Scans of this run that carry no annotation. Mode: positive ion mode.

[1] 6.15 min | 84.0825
41.041 = 0.22
41.052 = 0.05
42.037 = 1.00
43.056 = 0.09
57.937 = 0.07
68.051 = 0.04

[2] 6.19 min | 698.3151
161.057 = 0.30
163.080 = 0.05
164.921 = 0.05
177.055 = 0.12
193.088 = 0.10
221.086 = 0.22
223.098 = 1.00
314.265 = 0.13
369.129 = 0.21
373.134 = 0.21

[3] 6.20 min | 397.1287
209.047 = 0.40
226.067 = 0.25
251.030 = 0.38
279.031 = 0.67
309.034 = 1.00
311.048 = 0.52
313.071 = 0.52
326.051 = 0.36
341.073 = 0.68
365.097 = 0.35

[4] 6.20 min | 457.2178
137.060 = 0.31
203.106 = 0.38
233.081 = 0.23
297.080 = 0.43
327.078 = 0.54
337.036 = 0.55
383.150 = 1.00
411.145 = 0.34
439.222 = 0.45
439.307 = 0.24

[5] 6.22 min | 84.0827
41.041 = 0.28
42.037 = 1.00
43.056 = 0.15
57.936 = 0.03

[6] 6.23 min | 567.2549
195.034 = 0.05
549.256 = 0.03
567.250 = 1.00

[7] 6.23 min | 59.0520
41.041 = 0.11
42.014 = 0.10
42.022 = 0.04
43.022 = 1.00
44.027 = 0.02
44.034 = 0.02
53.005 = 0.09
59.051 = 0.18

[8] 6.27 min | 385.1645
91.053 = 0.20
107.052 = 0.14
137.060 = 1.00
177.053 = 0.18
179.038 = 0.09
193.047 = 0.17
205.053 = 0.13
317.101 = 0.09
329.103 = 0.09
385.160 = 0.14

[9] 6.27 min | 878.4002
69.035 = 0.07
155.070 = 0.33
241.109 = 0.18
327.144 = 0.14
413.185 = 0.15
431.197 = 0.07
499.221 = 0.06
861.355 = 0.04
861.422 = 0.06
878.395 = 1.00

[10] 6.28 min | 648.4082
177.055 = 0.10
263.097 = 0.09
279.097 = 0.12
291.106 = 0.09
293.080 = 0.03
303.158 = 1.00
321.162 = 0.03
323.140 = 0.13
336.250 = 0.25
577.352 = 0.09

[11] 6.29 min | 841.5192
379.226 = 0.08
481.281 = 0.04
492.327 = 0.06
563.366 = 0.12
639.395 = 0.03
676.443 = 0.08
705.262 = 0.04
787.440 = 0.05
805.479 = 0.07
823.511 = 1.00

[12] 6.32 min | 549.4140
93.072 = 0.15
173.133 = 0.17
175.156 = 0.23
189.157 = 0.17
201.165 = 0.23
205.158 = 0.36
219.090 = 0.15
407.336 = 0.74
435.323 = 1.00
453.334 = 0.48

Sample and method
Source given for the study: unidentified soil organisms
Mass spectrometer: TripleTOF 5600
Sample: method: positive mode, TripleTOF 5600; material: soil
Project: Nitrogen deposition soil samples
